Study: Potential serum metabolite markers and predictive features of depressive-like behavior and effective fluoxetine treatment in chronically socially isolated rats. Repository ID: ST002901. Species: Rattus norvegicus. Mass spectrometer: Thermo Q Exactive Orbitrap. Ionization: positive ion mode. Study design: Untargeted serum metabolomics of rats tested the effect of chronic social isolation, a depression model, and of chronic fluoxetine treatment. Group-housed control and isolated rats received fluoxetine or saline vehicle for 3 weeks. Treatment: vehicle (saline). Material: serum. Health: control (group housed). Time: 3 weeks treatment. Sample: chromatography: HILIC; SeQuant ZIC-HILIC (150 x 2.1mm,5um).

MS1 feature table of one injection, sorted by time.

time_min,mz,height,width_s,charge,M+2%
6.44,142.0860,4.0e4,20,-,-
6.44,876.5546,3.9e4,37,-,-
6.49,314.2315,1.4e6,17,1,-
6.49,533.3243,1.3e6,13,-,-
6.49,60.0445,1.3e6,57,-,-
6.49,191.0618,1.3e6,17,1,27
6.49,141.0099,8.2e5,13,-,-
6.49,755.3685,7.2e5,13,1,-
6.49,480.2763,7.0e5,13,-,-
6.49,516.2975,4.6e5,13,-,-
6.49,118.0649,3.9e5,20,-,-
6.49,143.0069,3.4e5,13,-,-
6.49,255.0914,2.4e5,20,-,-
6.49,63.5224,2.2e5,20,-,-
6.49,256.1087,1.7e5,23,-,-
6.49,83.0503,1.6e5,26,-,-
6.49,256.0765,1.4e5,10,-,-
6.49,182.0364,1.2e5,17,-,-
6.49,116.0571,1.2e5,10,-,-
6.49,125.1071,8.4e4,30,-,-
6.49,233.1281,7.9e4,13,-,-
6.49,129.0696,7.8e4,36,-,-
6.49,67.0291,6.2e4,47,-,-
6.49,239.1483,5.9e4,60,-,-
6.55,658.2032,6.2e5,13,-,-
6.55,222.0394,4.9e5,16,-,-
6.55,358.1848,4.7e5,13,-,-
6.55,186.0671,4.6e5,16,1,-
6.55,220.0518,3.0e5,23,-,-
6.55,158.1537,2.9e5,13,-,-
6.55,185.0593,2.0e5,33,-,-
6.55,97.0758,1.3e5,13,-,-
6.55,222.0493,8.0e4,23,-,-
6.55,175.0306,8.0e4,26,-,-
6.55,91.9499,7.4e4,36,-,-
6.60,83.0581,9.9e5,36,-,-
6.60,328.3203,2.3e5,13,-,-
6.60,240.0548,2.3e5,20,-,-
6.60,312.1102,1.2e5,33,-,-
6.60,288.1546,9.8e4,20,-,-
6.60,131.0850,8.7e4,13,-,-
6.60,111.0550,8.3e4,26,-,-
6.60,106.0524,7.2e4,63,-,-
6.60,77.0376,6.6e4,36,-,-
6.65,128.0618,1.5e6,23,1,8
6.65,179.0254,1.4e6,20,1,38
6.65,152.0258,9.0e5,20,-,-
6.65,60.0186,8.7e5,20,-,-
6.65,170.0723,8.2e5,20,1,-
6.65,204.0571,7.3e5,16,1,31
6.65,182.0961,6.1e5,20,1,-
6.65,162.0227,4.9e5,20,-,-
6.65,242.0650,4.8e5,23,-,-
6.65,246.0671,4.5e5,23,1,32
6.65,60.5178,2.9e5,20,-,-
6.65,169.0643,2.9e5,26,-,-
6.65,194.0728,2.0e5,20,-,-
6.65,381.0285,2.0e5,30,-,-
6.65,140.0259,1.9e5,23,-,-
6.65,264.0775,1.9e5,20,-,-
6.65,83.0517,1.6e5,33,-,-
6.65,178.0414,1.3e5,16,-,-
6.65,60.2694,1.2e5,13,-,-
6.65,127.0536,1.1e5,23,-,-
6.65,137.0141,1.1e5,29,-,-
6.65,312.2160,1.1e5,16,-,-
6.65,340.0017,1.1e5,26,-,-
6.65,144.0566,9.3e4,26,-,-
6.65,190.0413,9.1e4,33,-,-
6.65,106.0650,8.5e4,30,-,-
6.65,213.0670,7.3e4,20,-,-
6.65,91.0533,6.3e4,20,-,-
6.65,223.9877,5.7e4,36,-,-
6.65,146.0808,3.8e4,133,-,-
6.71,60.0445,1.7e6,13,-,-
6.71,102.0660,1.6e6,73,1,-
6.71,240.0653,1.5e6,23,-,-
6.71,241.0759,1.4e6,20,-,-
6.71,463.1652,6.7e5,13,-,-
6.71,242.0621,5.9e5,23,-,-
6.71,456.3307,5.3e5,13,-,-
6.71,64.0158,4.7e5,66,-,-
6.71,243.0729,4.6e5,20,-,-
6.71,200.1641,3.9e5,29,-,-
6.71,149.0149,3.8e5,20,-,-
6.71,213.1228,3.5e5,20,-,-
6.71,224.0946,3.2e5,13,-,-
6.71,154.0228,2.3e5,23,-,-
6.71,167.0618,2.2e5,23,-,-
6.71,167.0256,2.2e5,23,-,-
6.71,254.1042,1.8e5,16,-,-
6.71,225.1230,1.6e5,13,-,-
6.71,489.7955,1.4e5,43,-,-
6.71,164.0198,1.4e5,23,-,-
6.71,83.0396,1.4e5,29,-,-
6.71,571.0416,1.3e5,13,-,-
6.71,165.0097,1.2e5,26,-,-
6.71,177.0379,1.1e5,23,-,-
6.71,187.0305,1.1e5,20,-,-
6.71,83.0486,1.1e5,33,-,-
